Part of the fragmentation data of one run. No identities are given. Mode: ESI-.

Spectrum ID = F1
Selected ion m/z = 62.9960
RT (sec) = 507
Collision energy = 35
peak|mz|I(rel)
1|62.9962|100.00

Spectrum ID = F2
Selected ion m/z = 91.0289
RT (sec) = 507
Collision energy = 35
peak|mz|I(rel)
1|91.0290|100.00
2|50.0024|22.01
3|74.9896|19.49
4|64.0181|5.62
5|75.9611|4.95
6|59.9661|2.94
7|65.0133|2.38
8|70.9832|1.01

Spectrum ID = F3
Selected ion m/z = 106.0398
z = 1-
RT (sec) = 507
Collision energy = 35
peak|mz|I(rel)
1|106.0399|100.00
2|65.0133|14.62
3|64.0181|10.15
4|59.9953|4.71
5|103.9190|1.06
6|79.0290|0.76
7|76.9195|0.66
8|53.8928|0.58
9|100.8654|0.54
10|76.0638|0.51

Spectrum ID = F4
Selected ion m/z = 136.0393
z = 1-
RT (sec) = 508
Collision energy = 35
peak|mz|I(rel)
1|136.0394|100.00
2|92.0494|50.63
3|61.9871|50.39
4|118.0401|47.83
5|96.0315|39.36
6|109.0397|30.49
7|67.0290|26.39
8|95.0239|24.48
9|106.0396|22.39
10|63.9612|17.94

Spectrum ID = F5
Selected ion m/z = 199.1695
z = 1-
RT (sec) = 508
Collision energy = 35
peak|mz|I(rel)
1|199.1698|100.00
2|157.0509|11.64
3|65.0133|10.74
4|130.0399|9.67
5|61.9871|9.66
6|172.0622|8.57
7|66.8849|6.91
8|66.0085|6.81
9|158.0358|6.54
10|180.9433|5.99

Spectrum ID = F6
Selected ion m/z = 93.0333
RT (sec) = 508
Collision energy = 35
peak|mz|I(rel)
1|93.0334|100.00
2|73.0102|4.03
3|65.0133|3.80
4|65.0384|1.95
5|65.9973|1.59
6|74.9896|1.19
7|74.8909|0.57
8|50.9366|0.54

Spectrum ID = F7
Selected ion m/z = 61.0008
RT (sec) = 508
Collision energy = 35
peak|mz|I(rel)
1|60.9919|100.00

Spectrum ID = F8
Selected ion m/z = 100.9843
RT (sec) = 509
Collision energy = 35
peak|mz|I(rel)
1|56.9946|100.00
2|60.9919|41.46
3|58.0286|34.56
4|61.9872|23.59
5|91.1080|16.18
6|73.0421|15.54
7|52.9757|15.42
8|57.0333|15.06
9|52.0304|14.69
10|74.9926|14.13

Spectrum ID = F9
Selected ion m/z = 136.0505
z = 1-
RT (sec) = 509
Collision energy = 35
peak|mz|I(rel)
1|136.0509|100.00
2|61.9872|64.39
3|92.0494|44.74
4|96.0318|33.97
5|67.0290|30.37
6|106.0398|27.43
7|65.0132|26.73
8|63.9613|25.94
9|66.0338|24.25
10|109.0396|23.69

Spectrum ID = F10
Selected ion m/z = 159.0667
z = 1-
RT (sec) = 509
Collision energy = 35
peak|mz|I(rel)
1|61.9872|100.00
2|78.9177|55.27
3|159.0666|43.31
4|85.0283|37.79
5|106.0399|29.20
6|132.0557|25.63
7|65.0133|21.42
8|129.0183|20.63
9|141.0185|16.08
10|115.0753|15.72

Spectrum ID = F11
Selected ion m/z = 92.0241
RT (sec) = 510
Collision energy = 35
peak|mz|I(rel)
1|65.0133|100.00
2|92.0242|76.95
3|50.0024|6.26
4|65.9973|2.64
5|69.9995|2.37
6|69.9971|1.67

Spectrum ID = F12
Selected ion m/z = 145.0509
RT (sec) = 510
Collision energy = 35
peak|mz|I(rel)
1|118.0399|100.00
2|145.0509|40.97
3|94.9796|23.35
4|120.9589|15.94
5|77.0133|13.01
6|65.0134|7.79
7|121.9669|6.41
8|76.0934|5.97
9|101.0429|5.46
10|104.0240|5.14

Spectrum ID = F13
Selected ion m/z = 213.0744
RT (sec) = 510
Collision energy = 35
peak|mz|I(rel)
1|213.0781|100.00
2|64.9691|21.19
3|149.1156|11.10
4|63.9612|10.03
5|147.0999|7.71
6|142.0042|4.46
7|93.0527|3.78
8|141.0006|3.61
9|92.0494|3.20
10|136.0428|2.61

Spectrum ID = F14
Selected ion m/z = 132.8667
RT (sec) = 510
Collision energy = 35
peak|mz|I(rel)
1|132.8669|100.00
2|93.0001|6.99
3|106.0400|3.02
4|65.0133|2.99
5|91.0290|2.46
6|92.0323|1.34
7|82.0399|1.04
8|103.9189|0.94
9|67.0289|0.85
10|105.0449|0.62

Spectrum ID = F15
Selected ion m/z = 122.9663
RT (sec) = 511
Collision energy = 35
peak|mz|I(rel)
1|81.0446|100.00
2|56.9945|68.10
3|82.0286|42.14
4|58.0287|29.88
5|60.9919|27.35
6|59.9841|26.49
7|79.9562|26.01
8|95.0605|17.22
9|94.9796|16.82
10|64.0181|11.88

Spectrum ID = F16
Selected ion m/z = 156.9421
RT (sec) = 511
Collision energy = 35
peak|mz|I(rel)
1|90.9702|100.00
2|93.0527|31.40
3|130.0401|15.12
4|92.0494|7.20
5|156.9424|6.95
6|115.0290|4.44
7|65.0134|4.26
8|79.9799|3.24
9|78.9722|2.12
10|134.9722|2.00

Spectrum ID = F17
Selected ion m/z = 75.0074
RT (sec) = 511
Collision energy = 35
peak|mz|I(rel)
1|75.0076|100.00
2|59.9661|19.88
3|70.4309|3.99
4|53.5969|3.72
5|53.3145|3.51
6|61.9915|3.46
7|60.4034|3.14
8|51.8710|3.13
9|64.7734|3.00
10|58.6193|2.97

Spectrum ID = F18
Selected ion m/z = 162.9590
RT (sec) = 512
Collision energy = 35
peak|mz|I(rel)
1|56.9946|100.00
2|122.9665|36.06
3|140.9771|31.67
4|121.0509|23.93
5|61.9871|10.42
6|162.9592|9.12
7|136.0506|5.54
8|82.0398|4.52
9|121.0398|3.12
10|120.0437|3.00

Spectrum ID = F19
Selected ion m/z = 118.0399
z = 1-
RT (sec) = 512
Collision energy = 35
peak|mz|I(rel)
1|118.0401|100.00
2|64.0181|54.20
3|91.0290|34.20
4|77.0134|30.52
5|65.0134|23.13
6|100.9247|16.99
7|72.9149|11.41
8|112.8880|11.15
9|68.9596|9.37

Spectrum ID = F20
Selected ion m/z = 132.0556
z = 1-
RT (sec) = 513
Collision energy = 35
peak|mz|I(rel)
1|91.0289|100.00
2|132.0557|95.65
3|67.0290|66.36
4|105.0446|35.79
5|81.0447|21.94
6|65.0134|18.21
7|77.0133|8.75
8|50.0025|5.26
9|93.0001|5.05
10|64.0181|4.33

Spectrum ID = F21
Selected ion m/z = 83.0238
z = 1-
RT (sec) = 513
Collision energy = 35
peak|mz|I(rel)
1|83.0239|100.00
2|66.9580|2.74
3|68.0004|0.81
4|65.0133|0.68
5|57.0823|0.57

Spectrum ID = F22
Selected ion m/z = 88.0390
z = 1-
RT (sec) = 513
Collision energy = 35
peak|mz|I(rel)
1|88.0392|100.00
2|72.8206|15.45
3|86.5156|14.95
4|72.1211|13.75
5|64.3337|13.65
6|72.7931|13.64
7|64.0501|13.00
8|82.7295|12.39
9|67.8352|11.11

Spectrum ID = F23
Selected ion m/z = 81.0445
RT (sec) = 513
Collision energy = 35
peak|mz|I(rel)
1|81.0446|100.00
2|65.0133|18.32
3|64.0180|4.82
4|72.0431|0.73

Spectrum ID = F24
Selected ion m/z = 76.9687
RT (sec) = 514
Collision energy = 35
peak|mz|I(rel)
1|76.9688|100.00
2|59.9661|3.78
3|59.9841|3.38

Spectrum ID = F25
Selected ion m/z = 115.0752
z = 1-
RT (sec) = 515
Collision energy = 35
peak|mz|I(rel)
1|115.0753|100.00
2|71.0127|14.18
3|73.0395|13.09
4|71.0491|8.49
5|74.9926|7.06
6|66.8883|4.98
7|82.9723|4.64
8|86.0002|4.60
9|76.0795|4.57

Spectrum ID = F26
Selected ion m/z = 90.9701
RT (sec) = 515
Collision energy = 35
peak|mz|I(rel)
1|90.9701|100.00
2|74.9895|23.16
3|50.0024|16.72
4|75.9610|4.18
5|59.9660|4.00
6|64.0180|3.64
7|65.0132|1.88
8|59.0127|1.21
9|70.0662|1.18
10|64.0826|1.17

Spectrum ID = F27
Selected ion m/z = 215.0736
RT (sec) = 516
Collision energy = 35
peak|mz|I(rel)
1|215.0737|100.00
2|66.9648|23.57
3|149.1156|14.23
4|65.9570|11.15
5|147.1000|8.71
6|143.9998|4.67
7|93.0527|4.38
8|144.0079|4.32
9|142.9964|3.65
10|138.0387|3.45

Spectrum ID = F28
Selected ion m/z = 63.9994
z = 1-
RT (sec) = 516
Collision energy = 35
peak|mz|I(rel)
1|63.9914|100.00
2|63.9994|18.07
3|63.9613|2.17

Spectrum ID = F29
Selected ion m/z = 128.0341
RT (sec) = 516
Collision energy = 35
peak|mz|I(rel)
1|128.0343|100.00
2|79.9561|8.43
3|82.0283|2.93
4|73.0666|2.64
5|72.9466|2.51
6|65.0870|2.15

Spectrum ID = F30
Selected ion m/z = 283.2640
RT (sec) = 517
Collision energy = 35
peak|mz|I(rel)
1|283.2643|100.00
2|61.9871|2.51

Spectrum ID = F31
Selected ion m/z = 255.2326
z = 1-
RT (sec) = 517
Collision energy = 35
peak|mz|I(rel)
1|255.2330|100.00
2|61.9871|0.58

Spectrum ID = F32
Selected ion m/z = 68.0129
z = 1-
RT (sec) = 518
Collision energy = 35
peak|mz|I(rel)
1|68.0130|100.00
2|50.0024|40.28
3|65.9973|2.86
4|59.8533|1.02
5|64.0919|0.99

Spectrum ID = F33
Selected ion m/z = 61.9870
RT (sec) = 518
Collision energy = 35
peak|mz|I(rel)
1|61.9872|100.00
2|61.9951|13.73

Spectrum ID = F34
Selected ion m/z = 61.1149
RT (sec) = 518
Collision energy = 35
peak|mz|I(rel)
1|60.9919|100.00

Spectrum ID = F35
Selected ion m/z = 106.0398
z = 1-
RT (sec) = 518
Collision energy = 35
peak|mz|I(rel)
1|106.0399|100.00
2|65.0133|14.49
3|64.0181|11.66
4|59.9953|3.31
5|103.9190|1.12
6|79.0290|0.81

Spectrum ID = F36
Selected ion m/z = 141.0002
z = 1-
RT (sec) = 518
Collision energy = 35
peak|mz|I(rel)
1|74.9926|100.00
2|63.9612|38.70
3|141.0007|35.69
4|66.9359|8.20
5|76.0670|7.73
6|66.9524|7.69

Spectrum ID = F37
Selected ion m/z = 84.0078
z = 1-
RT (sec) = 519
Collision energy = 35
peak|mz|I(rel)
1|57.0333|100.00

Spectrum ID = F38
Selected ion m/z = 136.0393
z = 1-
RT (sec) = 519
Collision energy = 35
peak|mz|I(rel)
1|61.9872|100.00
2|136.0395|70.36
3|63.9613|63.92
4|92.0493|48.78
5|96.0317|43.68
6|112.1423|30.32
7|93.0336|30.22
8|102.9498|27.83

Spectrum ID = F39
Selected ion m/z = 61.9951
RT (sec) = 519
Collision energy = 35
peak|mz|I(rel)
1|61.9872|100.00
2|61.9951|16.70

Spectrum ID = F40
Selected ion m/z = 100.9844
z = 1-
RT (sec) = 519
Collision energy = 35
peak|mz|I(rel)
1|56.9946|100.00
2|60.9919|54.67
3|58.0287|38.30
4|61.9871|26.95
5|74.9927|24.93
6|94.1195|17.89
7|58.0165|17.72

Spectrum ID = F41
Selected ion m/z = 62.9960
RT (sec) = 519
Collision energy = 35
peak|mz|I(rel)
1|62.9961|100.00
2|60.9919|0.60

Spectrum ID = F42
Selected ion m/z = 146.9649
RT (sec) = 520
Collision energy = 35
peak|mz|I(rel)
1|61.9872|100.00
2|94.9797|1.88
3|144.9566|1.70

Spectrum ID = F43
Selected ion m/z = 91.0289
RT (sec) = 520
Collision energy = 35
peak|mz|I(rel)
1|91.0290|100.00
2|74.9896|26.97
3|50.0024|26.80
4|75.9610|5.07
5|64.0181|4.66
6|59.9661|3.76
7|59.0128|2.34
8|64.0102|1.32

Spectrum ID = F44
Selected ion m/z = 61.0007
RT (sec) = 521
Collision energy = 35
peak|mz|I(rel)
1|60.9919|100.00

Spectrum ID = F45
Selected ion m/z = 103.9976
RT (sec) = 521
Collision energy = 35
peak|mz|I(rel)
1|60.0079|100.00
2|79.9907|24.36
3|70.0802|21.27
4|64.9138|21.05
5|63.9127|18.96

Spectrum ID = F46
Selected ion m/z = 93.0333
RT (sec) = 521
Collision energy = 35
peak|mz|I(rel)
1|93.0334|100.00
2|73.0104|4.42
3|65.0133|4.31
4|65.9973|1.76
5|65.0385|1.11
6|74.9896|1.05
7|66.0167|0.98
8|66.0337|0.64
9|66.9716|0.60
10|72.8759|0.59

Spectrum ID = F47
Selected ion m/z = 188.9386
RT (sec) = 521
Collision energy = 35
peak|mz|I(rel)
1|188.9387|100.00
2|56.9946|90.92
3|59.9841|14.99
4|148.9610|10.10
5|147.0666|5.72
6|148.0509|4.91
7|102.0547|4.30
8|61.9872|4.03
9|171.0655|3.86
10|145.0606|3.51

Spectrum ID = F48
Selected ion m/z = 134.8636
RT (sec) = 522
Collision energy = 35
peak|mz|I(rel)
1|134.8643|100.00
2|82.0399|0.72
3|66.0086|0.60
4|67.0891|0.56
5|85.9516|0.54

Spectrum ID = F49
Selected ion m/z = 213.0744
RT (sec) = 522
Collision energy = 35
peak|mz|I(rel)
1|213.0783|100.00
2|64.9691|19.37
3|149.1157|10.74
4|63.9613|9.98
5|147.1001|6.60
6|142.0044|4.21
7|93.0528|3.42
8|92.0494|2.96
9|141.0007|2.91
10|136.0430|2.52

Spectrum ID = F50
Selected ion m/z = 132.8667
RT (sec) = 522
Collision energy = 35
peak|mz|I(rel)
1|132.8669|100.00
2|93.0002|6.31
3|65.0133|3.05
4|106.0398|2.62
5|91.0289|2.42
6|66.0086|1.64
7|74.9896|1.62
8|67.0290|1.06
9|82.0400|0.89
10|103.9190|0.74

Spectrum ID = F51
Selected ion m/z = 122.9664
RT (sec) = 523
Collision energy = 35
peak|mz|I(rel)
1|81.0446|100.00
2|56.9946|58.94
3|59.9841|24.16
4|82.0286|21.63
5|58.0286|20.83
6|79.9561|19.97
7|60.9918|15.00
8|72.9348|9.54
9|72.9863|9.41
10|69.9132|9.30

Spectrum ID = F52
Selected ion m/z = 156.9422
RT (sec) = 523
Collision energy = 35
peak|mz|I(rel)
1|90.9702|100.00
2|93.0527|29.83
3|130.0400|11.18
4|156.9426|6.37
5|92.0494|5.36
6|65.0133|3.80
7|115.0290|3.20
8|79.9800|2.44
9|74.9925|2.17
10|134.9722|2.15

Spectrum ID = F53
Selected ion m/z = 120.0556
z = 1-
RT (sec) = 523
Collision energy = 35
peak|mz|I(rel)
1|120.0556|100.00
2|61.9871|6.29
3|65.0133|5.17
4|79.0289|3.40
5|105.0324|2.67
6|103.9190|2.66

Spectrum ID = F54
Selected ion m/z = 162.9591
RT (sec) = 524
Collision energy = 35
peak|mz|I(rel)
1|56.9946|100.00
2|122.9665|38.87
3|121.0509|31.74
4|140.9772|31.25
5|61.9872|10.96
6|162.9591|10.44
7|82.0399|9.80
8|136.0504|6.66
9|121.0398|4.56
10|120.0436|3.31

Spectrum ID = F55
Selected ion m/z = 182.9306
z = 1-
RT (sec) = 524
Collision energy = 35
peak|mz|I(rel)
1|80.9156|100.00
2|76.9902|88.41
3|156.0559|57.63
4|142.9621|44.85
5|143.0479|43.65
6|103.9191|42.06
7|160.9149|36.26
8|73.1038|23.18
9|78.9175|22.85
10|122.8934|21.76

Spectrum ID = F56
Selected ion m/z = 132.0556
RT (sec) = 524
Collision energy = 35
peak|mz|I(rel)
1|91.0289|100.00
2|132.0556|95.61
3|67.0290|67.68
4|105.0446|33.06
5|81.0446|16.03
6|65.0133|15.55
7|64.0181|6.38
8|77.0135|6.32
9|93.0000|5.28
10|50.0024|3.75

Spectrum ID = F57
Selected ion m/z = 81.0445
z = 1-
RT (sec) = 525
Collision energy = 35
peak|mz|I(rel)
1|81.0446|100.00
2|65.0133|16.53
3|64.0181|6.09

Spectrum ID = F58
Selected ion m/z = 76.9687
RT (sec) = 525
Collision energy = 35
peak|mz|I(rel)
1|76.9688|100.00
2|59.9661|3.96
3|59.9841|2.86

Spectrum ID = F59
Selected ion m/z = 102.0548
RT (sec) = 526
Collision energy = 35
peak|mz|I(rel)
1|61.9871|100.00
2|102.0548|91.55
3|73.0283|76.71
4|72.9712|4.61

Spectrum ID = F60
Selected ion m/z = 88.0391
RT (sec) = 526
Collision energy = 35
peak|mz|I(rel)
1|88.0391|100.00
2|69.8864|14.93
3|58.9999|13.81
4|86.0884|12.43

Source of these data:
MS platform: Q Exactive
Treatment: 13C7,15N-labelled homarine
Method: HILIC negative mode DDA
Latitude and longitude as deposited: 48.15 N, 123.01 W
Setting: Puget Sound seawater, 8 m depth, summer
Dose: 90 nM
Time: 24 hours
Material: marine particulate matter on filter
Dataset: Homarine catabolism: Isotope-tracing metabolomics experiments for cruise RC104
